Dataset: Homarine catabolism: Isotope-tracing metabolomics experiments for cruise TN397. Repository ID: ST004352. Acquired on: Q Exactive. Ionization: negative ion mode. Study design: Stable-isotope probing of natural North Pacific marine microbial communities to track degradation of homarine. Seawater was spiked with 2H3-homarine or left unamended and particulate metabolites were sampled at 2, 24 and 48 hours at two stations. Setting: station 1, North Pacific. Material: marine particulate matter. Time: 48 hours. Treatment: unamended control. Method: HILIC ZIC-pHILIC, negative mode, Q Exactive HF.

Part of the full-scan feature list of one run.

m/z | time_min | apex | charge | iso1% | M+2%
108.0323 | 17.36 | 3.7e4 | - | - | -
141.0006 | 17.38 | 1.0e5 | - | - | -
123.0303 | 17.38 | 4.5e4 | - | - | -
84.0443 | 17.38 | 4.0e4 | - | - | -
194.9055 | 17.41 | 1.9e5 | - | - | -
203.0934 | 17.41 | 5.8e4 | - | - | -
121.0590 | 17.41 | 4.9e4 | - | - | -
176.0459 | 17.41 | 4.2e4 | - | - | -
99.9247 | 17.42 | 6.2e4 | - | - | -
99.0441 | 17.44 | 4.4e4 | - | - | -
117.9277 | 17.46 | 1.7e5 | - | - | -
94.9920 | 17.46 | 5.2e4 | - | - | -
61.2216 | 17.46 | 4.2e4 | - | - | -
118.9259 | 17.47 | 5.1e4 | - | - | -
135.0191 | 17.47 | 4.7e4 | - | - | -
96.0444 | 17.47 | 4.7e4 | - | - | -
114.9330 | 17.49 | 9.0e4 | - | - | -
61.0270 | 17.49 | 7.9e4 | - | - | -
103.0139 | 17.49 | 5.4e4 | - | - | -
195.9056 | 17.49 | 4.4e4 | - | - | -
108.0445 | 17.49 | 3.9e4 | - | - | -
95.0604 | 17.50 | 8.2e4 | - | - | -
162.0778 | 17.50 | 7.2e4 | - | - | -
168.0771 | 17.50 | 6.4e4 | - | - | -
200.0938 | 17.50 | 6.2e4 | - | - | -
211.9125 | 17.50 | 5.1e4 | - | - | -
85.0032 | 17.50 | 4.8e4 | - | - | -
96.0193 | 17.50 | 4.3e4 | - | - | -
127.0140 | 17.50 | 3.8e4 | - | - | -
141.0660 | 17.50 | 3.7e4 | - | - | -
213.0736 | 17.52 | 8.6e4 | - | - | -
169.0513 | 17.52 | 6.9e4 | - | - | -
83.9930 | 17.52 | 6.2e4 | - | - | -
119.0353 | 17.52 | 5.5e4 | - | - | -
131.0434 | 17.52 | 4.5e4 | - | - | -
132.0388 | 17.52 | 3.7e4 | - | - | -
61.0018 | 17.53 | 2.3e5 | - | - | -
63.9994 | 17.53 | 1.1e5 | - | - | -
61.0271 | 17.53 | 1.0e5 | - | - | -
214.0806 | 17.53 | 1.0e5 | - | - | -
151.0392 | 17.53 | 5.0e4 | - | - | -
150.9587 | 17.53 | 4.2e4 | - | - | -
148.1124 | 17.53 | 4.0e4 | - | - | -
176.0573 | 17.55 | 5.3e4 | - | - | -
61.0044 | 17.55 | 5.2e4 | - | - | -
125.0711 | 17.55 | 4.0e4 | - | - | -
122.0349 | 17.56 | 4.3e5 | - | - | -
76.9869 | 17.56 | 2.4e5 | - | - | -
94.9632 | 17.56 | 5.5e4 | - | - | -
230.1047 | 17.58 | 5.7e4 | - | - | -
148.0621 | 17.58 | 5.4e4 | - | - | -
61.0174 | 17.59 | 4.6e5 | - | - | -
137.0541 | 17.61 | 5.6e4 | - | - | -
82.0287 | 17.62 | 5.0e5 | - | - | -
85.0396 | 17.62 | 4.6e4 | - | - | -
117.0911 | 17.62 | 4.2e4 | - | - | -
98.9548 | 17.64 | 7.3e4 | - | - | -
107.0369 | 17.64 | 5.7e4 | - | - | -
112.9845 | 17.64 | 4.2e4 | - | - | -
188.0936 | 17.64 | 3.9e4 | - | - | -
172.9763 | 17.67 | 8.9e4 | - | - | -
211.0735 | 17.67 | 4.5e4 | - | - | -
176.0459 | 17.67 | 4.3e4 | - | - | -
112.9362 | 17.69 | 2.0e5 | - | - | -
136.9392 | 17.69 | 8.3e4 | - | - | -
155.0356 | 17.70 | 3.7e4 | - | - | -
214.0798 | 17.72 | 9.6e4 | - | - | -
61.0368 | 17.72 | 7.2e4 | - | - | -
61.0043 | 17.72 | 6.3e4 | - | - | -
114.0550 | 17.72 | 4.6e4 | - | - | -
147.0556 | 17.72 | 4.5e4 | - | - | -
124.0571 | 17.72 | 4.4e4 | - | - | -
135.0667 | 17.73 | 8.7e4 | - | - | -
174.0780 | 17.75 | 7.6e4 | - | - | -
196.0625 | 17.75 | 6.0e4 | - | - | -
93.0276 | 17.75 | 4.3e4 | - | - | -
185.0462 | 17.75 | 4.0e4 | - | - | -
101.0233 | 17.76 | 2.8e5 | - | - | -
140.9647 | 17.76 | 1.2e5 | - | - | -
143.0355 | 17.79 | 5.6e4 | - | - | -
148.0621 | 17.79 | 5.6e4 | - | - | -
165.0407 | 17.79 | 3.7e4 | - | - | -
228.0889 | 17.81 | 5.6e4 | - | - | -
168.0773 | 17.81 | 4.3e4 | - | - | -
141.0297 | 17.81 | 3.9e4 | - | - | -
97.0033 | 17.83 | 5.8e4 | - | - | -
170.0467 | 17.83 | 5.3e4 | - | - | -
229.0843 | 17.83 | 4.1e4 | - | - | -
116.9275 | 17.84 | 4.7e5 | - | - | -
263.9122 | 17.84 | 4.9e4 | - | - | -
93.0448 | 17.86 | 5.7e4 | - | - | -
86.0236 | 17.87 | 3.9e5 | - | - | -
133.9842 | 17.87 | 1.7e5 | - | - | -
135.0192 | 17.87 | 5.4e4 | - | - | -
156.9423 | 17.87 | 4.7e4 | - | - | -
96.0444 | 17.87 | 4.6e4 | - | - | -
200.0574 | 17.89 | 5.0e4 | - | - | -
167.0568 | 17.89 | 4.8e4 | - | - | -
108.0445 | 17.89 | 4.3e4 | - | - | -
61.0359 | 17.90 | 9.6e4 | - | - | -
133.0591 | 17.90 | 8.1e4 | - | - | -
151.0699 | 17.90 | 4.1e4 | - | - | -
94.0400 | 17.92 | 8.4e4 | - | - | -
228.0699 | 17.96 | 5.3e4 | - | - | -
208.9496 | 17.96 | 4.7e4 | - | - | -
112.9845 | 17.98 | 4.4e4 | - | - | -
135.0384 | 17.98 | 4.2e4 | - | - | -
199.0620 | 17.98 | 4.1e4 | - | - | -
122.0238 | 17.98 | 3.7e4 | - | - | -
121.0510 | 18.00 | 4.6e5 | - | - | -
61.9982 | 18.00 | 1.1e5 | - | - | -
159.0305 | 18.00 | 7.5e4 | - | - | -
68.0243 | 18.00 | 6.2e4 | - | - | -
230.1047 | 18.00 | 4.9e4 | - | - | -
141.0661 | 18.00 | 4.6e4 | - | - | -
122.0349 | 18.01 | 4.7e5 | - | - | -
158.0353 | 18.01 | 5.9e4 | - | - | -
203.0571 | 18.01 | 3.7e4 | - | - | -
213.0737 | 18.03 | 8.8e4 | - | - | -
85.0032 | 18.03 | 5.8e4 | - | - | -
164.0652 | 18.03 | 5.4e4 | - | - | -
96.0193 | 18.03 | 4.8e4 | - | - | -
165.0409 | 18.03 | 4.6e4 | - | - | -
139.0615 | 18.03 | 4.3e4 | - | - | -
134.8937 | 18.03 | 4.2e4 | - | - | -
131.0435 | 18.03 | 4.1e4 | - | - | -
112.0505 | 18.03 | 4.0e4 | - | - | -
155.0355 | 18.03 | 3.9e4 | - | - | -
119.0354 | 18.04 | 5.7e4 | - | - | -
115.0754 | 18.06 | 3.4e5 | - | - | -
149.0541 | 18.06 | 4.9e4 | - | - | -
207.0884 | 18.06 | 3.9e4 | - | - | -
116.0244 | 18.07 | 2.0e5 | - | - | -
172.0622 | 18.07 | 1.8e5 | - | - | -
117.0199 | 18.07 | 1.0e5 | - | - | -
147.0304 | 18.07 | 7.7e4 | - | - | -
162.0302 | 18.07 | 6.3e4 | - | - | -
229.0844 | 18.07 | 5.7e4 | - | - | -
93.0197 | 18.07 | 4.9e4 | - | - | -
172.0509 | 18.07 | 4.8e4 | - | - | -
147.0556 | 18.07 | 4.6e4 | - | - | -
211.0735 | 18.07 | 4.4e4 | - | - | -
92.0130 | 18.07 | 4.3e4 | - | - | -
191.9752 | 18.09 | 9.9e4 | - | - | -
176.0825 | 18.09 | 4.8e4 | - | - | -
199.1700 | 18.09 | 4.4e4 | - | - | -
109.9409 | 18.09 | 4.3e4 | - | - | -
143.0705 | 18.12 | 4.2e4 | - | - | -
61.0269 | 18.17 | 9.6e4 | - | - | -
61.0175 | 18.21 | 3.1e5 | - | - | -
226.9086 | 18.21 | 4.0e4 | - | - | -
208.9495 | 18.23 | 5.2e4 | - | - | -
61.0268 | 18.26 | 7.7e4 | - | - | -
204.0887 | 18.26 | 5.2e4 | - | - | -
200.0574 | 18.27 | 6.4e4 | - | - | -
196.0625 | 18.27 | 4.7e4 | - | - | -
117.0911 | 18.27 | 3.9e4 | - | - | -
119.0241 | 18.29 | 1.7e5 | - | - | -
162.0778 | 18.29 | 5.5e4 | - | - | -
164.0652 | 18.29 | 3.9e4 | - | - | -
121.0509 | 18.30 | 4.6e5 | - | - | -
107.0369 | 18.30 | 8.7e4 | - | - | -
146.0545 | 18.30 | 5.7e4 | - | - | -
125.0711 | 18.30 | 4.7e4 | - | - | -
61.0368 | 18.32 | 5.5e4 | - | - | -
93.0003 | 18.32 | 5.5e4 | - | - | -
99.0077 | 18.32 | 4.4e4 | - | - | -
156.9424 | 18.32 | 4.0e4 | - | - | -
85.0032 | 18.32 | 3.7e4 | - | - | -
108.0444 | 18.35 | 4.8e4 | - | - | -
172.0510 | 18.35 | 4.6e4 | - | - | -
176.0573 | 18.35 | 4.4e4 | - | - | -
109.9410 | 18.35 | 4.3e4 | - | - | -
184.0624 | 18.37 | 9.3e4 | - | - | -
179.0569 | 18.37 | 7.0e4 | - | - | -
158.0716 | 18.37 | 6.7e4 | - | - | -
149.0347 | 18.37 | 4.8e4 | - | - | -
155.0356 | 18.37 | 4.4e4 | - | - | -
80.0242 | 18.37 | 4.2e4 | - | - | -
180.0773 | 18.37 | 3.7e4 | - | - | -
78.9177 | 18.40 | 2.0e5 | - | - | -
61.0267 | 18.40 | 7.0e4 | - | - | -
61.0431 | 18.40 | 4.9e4 | - | - | -
141.0660 | 18.40 | 4.8e4 | - | - | -
103.0139 | 18.43 | 4.2e4 | - | - | -
80.9157 | 18.44 | 2.5e5 | - | - | -
136.9392 | 18.44 | 2.2e5 | - | - | -
84.0192 | 18.44 | 1.9e5 | - | - | -
98.9548 | 18.44 | 1.6e5 | - | - | -
134.8937 | 18.44 | 1.5e5 | - | - | -
72.0079 | 18.44 | 9.5e4 | - | - | -
132.0194 | 18.44 | 8.0e4 | - | - | -
176.0459 | 18.44 | 4.6e4 | - | - | -
68.0243 | 18.46 | 7.8e4 | - | - | -
93.0195 | 18.46 | 7.0e4 | - | - | -
157.0114 | 18.46 | 6.3e4 | - | - | -
210.0592 | 18.49 | 1.6e5 | - | - | -
61.0361 | 18.49 | 9.8e4 | - | - | -
123.0303 | 18.49 | 4.9e4 | - | - | -
128.0091 | 18.49 | 3.8e4 | - | - | -
283.6374 | 18.49 | 3.7e4 | - | - | -
61.0007 | 18.50 | 5.0e5 | - | - | -
112.9845 | 18.50 | 4.3e4 | - | - | -
228.0698 | 18.54 | 6.1e4 | - | - | -
80.0243 | 18.54 | 4.7e4 | - | - | -
108.0193 | 18.55 | 3.3e5 | - | - | -
164.0459 | 18.55 | 1.4e5 | - | - | -
214.0803 | 18.55 | 1.0e5 | - | - | -
112.0142 | 18.55 | 7.8e4 | - | - | -
82.9598 | 18.55 | 7.4e4 | - | - | -
114.0550 | 18.55 | 4.8e4 | - | - | -
156.0407 | 18.55 | 4.2e4 | - | - | -
125.0711 | 18.55 | 4.2e4 | - | - | -
255.1000 | 18.55 | 4.0e4 | - | - | -
121.0509 | 18.57 | 4.5e5 | - | - | -
124.0506 | 18.57 | 4.1e5 | - | - | -
116.0244 | 18.57 | 2.0e5 | - | - | -
146.0352 | 18.57 | 1.7e5 | - | - | -
198.0782 | 18.57 | 1.3e5 | - | - | -
110.0430 | 18.57 | 1.1e5 | - | - | -
200.0938 | 18.57 | 7.1e4 | - | - | -
208.9496 | 18.57 | 5.2e4 | - | - | -
93.0276 | 18.57 | 4.7e4 | - | - | -
192.9720 | 18.58 | 1.0e5 | - | - | -
199.0621 | 18.58 | 5.1e4 | - | - | -
256.9468 | 18.58 | 4.3e4 | - | - | -
115.0026 | 18.58 | 4.1e4 | - | - | -
92.0130 | 18.58 | 4.0e4 | - | - | -
196.0624 | 18.60 | 5.4e4 | - | - | -
61.0095 | 18.60 | 4.6e4 | - | - | -
177.0411 | 18.60 | 4.0e4 | - | - | -
263.9121 | 18.61 | 4.6e4 | - | - | -
117.0911 | 18.61 | 3.9e4 | - | - | -
162.0301 | 18.63 | 5.3e4 | - | - | -
137.0711 | 18.63 | 3.8e4 | - | - | -
84.0444 | 18.64 | 5.8e4 | - | - | -
155.0357 | 18.64 | 4.7e4 | - | - | -
103.0139 | 18.66 | 6.4e4 | - | - | -
109.9410 | 18.66 | 4.5e4 | - | - | -
61.0175 | 18.67 | 5.0e5 | - | - | -
185.0827 | 18.67 | 1.0e5 | - | - | -
115.0291 | 18.67 | 7.5e4 | - | - | -
210.0784 | 18.67 | 7.3e4 | - | - | -
93.0447 | 18.67 | 6.9e4 | - | - | -
141.0661 | 18.67 | 6.1e4 | - | - | -
176.0824 | 18.67 | 5.9e4 | - | - | -
200.0574 | 18.67 | 5.9e4 | - | - | -
158.0353 | 18.67 | 5.4e4 | - | - | -
211.9120 | 18.67 | 5.4e4 | - | - | -
96.0444 | 18.67 | 5.3e4 | - | - | -
169.0513 | 18.69 | 6.1e4 | - | - | -
226.9057 | 18.69 | 3.9e4 | - | - | -
108.0445 | 18.71 | 5.4e4 | - | - | -
199.1701 | 18.71 | 4.4e4 | - | - | -
214.0806 | 18.75 | 9.3e4 | - | - | -
143.1069 | 18.77 | 2.3e5 | - | - | -
78.9178 | 18.81 | 1.3e5 | - | - | -
87.0440 | 18.83 | 2.6e5 | - | - | -
78.9579 | 18.83 | 1.8e5 | - | - | -
167.9268 | 18.83 | 5.9e4 | - | - | -
117.0911 | 18.83 | 3.7e4 | - | - | -
86.0236 | 18.84 | 4.5e5 | - | - | -
107.0240 | 18.84 | 4.4e5 | - | - | -
125.0347 | 18.84 | 2.4e5 | - | - | -
119.0241 | 18.84 | 2.0e5 | - | - | -
94.0287 | 18.84 | 1.9e5 | - | - | -
152.0458 | 18.84 | 1.7e5 | - | - | -
76.0028 | 18.84 | 1.6e5 | - | - | -
166.0616 | 18.84 | 1.4e5 | - | - | -
104.0243 | 18.84 | 1.2e5 | - | - | -
61.0270 | 18.84 | 8.5e4 | - | - | -
158.0352 | 18.84 | 7.6e4 | - | - | -
176.0459 | 18.84 | 6.9e4 | - | - | -
148.0621 | 18.84 | 5.8e4 | - | - | -
158.9247 | 18.86 | 4.6e5 | - | - | -
115.0390 | 18.86 | 1.5e5 | - | - | -
204.0887 | 18.86 | 6.4e4 | - | - | -
102.0550 | 18.86 | 5.5e4 | - | - | -
138.9313 | 18.88 | 1.8e5 | - | - | -
61.0025 | 18.88 | 1.4e5 | - | - | -
83.9930 | 18.88 | 7.2e4 | - | - | -
260.8613 | 18.88 | 5.4e4 | - | - | -
99.0077 | 18.88 | 4.7e4 | - | - | -
128.0091 | 18.88 | 4.4e4 | - | - | -
213.0886 | 18.88 | 4.1e4 | - | - | -
76.9869 | 18.89 | 3.1e5 | - | - | -
100.0393 | 18.89 | 1.2e5 | - | - | -
61.9982 | 18.89 | 1.0e5 | - | - | -
135.0384 | 18.89 | 5.3e4 | - | - | -
118.0036 | 18.89 | 5.1e4 | - | - | -
199.0735 | 18.89 | 4.8e4 | - | - | -
215.0936 | 18.89 | 4.7e4 | - | - | -
162.0303 | 18.89 | 4.3e4 | - | - | -
176.0573 | 18.89 | 4.2e4 | - | - | -
168.0771 | 18.89 | 4.0e4 | - | - | -
147.0304 | 18.91 | 8.3e4 | - | - | -
137.0540 | 18.91 | 6.5e4 | - | - | -
85.0032 | 18.91 | 6.2e4 | - | - | -
68.0243 | 18.91 | 5.5e4 | - | - | -
156.0407 | 18.91 | 5.1e4 | - | - | -
147.0555 | 18.91 | 4.6e4 | - | - | -
164.0823 | 18.94 | 8.1e4 | - | - | -
162.0778 | 18.94 | 7.0e4 | - | - | -
225.0892 | 18.94 | 6.0e4 | - | - | -
146.0464 | 18.94 | 5.5e4 | - | - | -
172.0510 | 18.94 | 4.3e4 | - | - | -
172.0703 | 18.94 | 4.2e4 | - | - | -
94.0036 | 18.95 | 1.2e5 | - | - | -
168.0408 | 18.95 | 6.6e4 | - | - | -
107.0369 | 18.95 | 6.4e4 | - | - | -
230.1047 | 18.95 | 4.9e4 | - | - | -
165.0408 | 18.95 | 4.9e4 | - | - | -
108.0322 | 18.95 | 4.3e4 | - | - | -
226.9047 | 18.97 | 3.7e4 | - | - | -
146.0715 | 18.98 | 1.8e5 | - | - | -
138.0300 | 18.98 | 1.3e5 | - | - | -
201.0779 | 18.98 | 1.1e5 | - | - | -
177.0411 | 18.98 | 7.1e4 | - | - | -
200.0574 | 18.98 | 6.2e4 | - | - | -
121.0590 | 18.98 | 5.1e4 | - | - | -
92.0130 | 18.98 | 5.0e4 | - | - | -
255.1002 | 18.98 | 3.9e4 | - | - | -
124.0506 | 19.00 | 3.6e5 | - | - | -
121.0397 | 19.00 | 3.2e5 | - | - | -
190.0730 | 19.00 | 1.2e5 | - | - | -
161.0826 | 19.00 | 9.1e4 | - | - | -
143.0355 | 19.00 | 7.9e4 | - | - | -
158.0716 | 19.00 | 6.5e4 | - | - | -
108.0444 | 19.00 | 5.3e4 | - | - | -
136.0143 | 19.00 | 3.7e4 | - | - | -
185.0464 | 19.01 | 4.5e4 | - | - | -
61.0175 | 19.03 | 4.2e5 | - | - | -
153.0298 | 19.03 | 4.6e4 | - | - | -
183.0671 | 19.04 | 8.1e4 | - | - | -
199.0621 | 19.04 | 6.7e4 | - | - | -
97.0033 | 19.04 | 6.6e4 | - | - | -
149.0348 | 19.04 | 5.0e4 | - | - | -
80.0243 | 19.04 | 4.6e4 | - | - | -
167.0568 | 19.04 | 4.4e4 | - | - | -
127.0140 | 19.04 | 3.9e4 | - | - | -
170.0465 | 19.04 | 3.7e4 | - | - | -
208.9496 | 19.06 | 5.3e4 | - | - | -
156.9423 | 19.06 | 4.4e4 | - | - | -
205.1595 | 19.08 | 5.8e4 | - | - | -
61.0269 | 19.09 | 8.0e4 | - | - | -
61.0042 | 19.09 | 6.4e4 | - | - | -
158.0465 | 19.12 | 9.4e4 | - | - | -
180.0773 | 19.12 | 6.1e4 | - | - | -
134.8937 | 19.12 | 5.8e4 | - | - | -
164.0653 | 19.12 | 4.5e4 | - | - | -
226.9044 | 19.14 | 3.8e4 | - | - | -
98.9657 | 19.15 | 4.7e5 | - | - | -
61.0016 | 19.17 | 2.5e5 | - | - | -
107.0369 | 19.17 | 8.3e4 | - | - | -
141.0297 | 19.17 | 5.9e4 | - | - | -
61.0174 | 19.18 | 3.9e5 | - | - | -
232.0840 | 19.18 | 4.0e4 | - | - | -
155.0356 | 19.20 | 3.9e4 | - | - | -
149.9619 | 19.21 | 6.2e4 | - | - | -
185.0463 | 19.21 | 5.1e4 | - | - | -
137.0460 | 19.23 | 9.3e4 | - | - | -
146.0545 | 19.23 | 7.9e4 | - | - | -
162.0302 | 19.23 | 5.1e4 | - | - | -
61.0271 | 19.25 | 8.8e4 | - | - | -
61.0368 | 19.25 | 5.8e4 | - | - | -
75.9935 | 19.26 | 3.8e5 | - | - | -
214.0808 | 19.29 | 9.3e4 | - | - | -
200.0574 | 19.29 | 5.1e4 | - | - | -
125.0711 | 19.29 | 4.7e4 | - | - | -
94.9920 | 19.31 | 8.0e4 | - | - | -
84.0443 | 19.31 | 5.3e4 | - | - | -
127.0391 | 19.31 | 3.9e4 | - | - | -
137.0540 | 19.35 | 5.0e4 | - | - | -
207.9531 | 19.35 | 4.7e4 | - | - | -
96.0192 | 19.35 | 3.7e4 | - | - | -
117.0911 | 19.37 | 4.1e4 | - | - | -
162.0302 | 19.38 | 6.1e4 | - | - | -
99.0553 | 19.38 | 5.0e4 | - | - | -
82.9598 | 19.38 | 4.8e4 | - | - | -
92.0131 | 19.38 | 3.9e4 | - | - | -
136.9391 | 19.40 | 1.2e5 | - | - | -
115.0503 | 19.40 | 5.8e4 | - | - | -
68.0242 | 19.40 | 5.8e4 | - | - | -
230.1048 | 19.40 | 4.2e4 | - | - | -
61.0368 | 19.42 | 6.7e4 | - | - | -
102.0185 | 19.42 | 4.6e4 | - | - | -
61.0046 | 19.48 | 6.2e4 | - | - | -
131.0435 | 19.48 | 4.2e4 | - | - | -
61.0267 | 19.51 | 7.0e4 | - | - | -
256.9467 | 19.52 | 5.7e4 | - | - | -
194.9056 | 19.52 | 5.0e4 | - | - | -
222.9297 | 19.52 | 4.0e4 | - | - | -
61.0174 | 19.57 | 4.4e5 | - | - | -
61.0270 | 19.57 | 9.8e4 | - | - | -
228.0698 | 19.57 | 4.6e4 | - | - | -
211.9121 | 19.57 | 4.6e4 | - | - | -
113.0234 | 19.59 | 4.3e4 | - | - | -
168.0409 | 19.59 | 4.1e4 | - | - | -
112.9845 | 19.60 | 4.7e4 | - | - | -
199.1699 | 19.60 | 3.8e4 | - | - | -
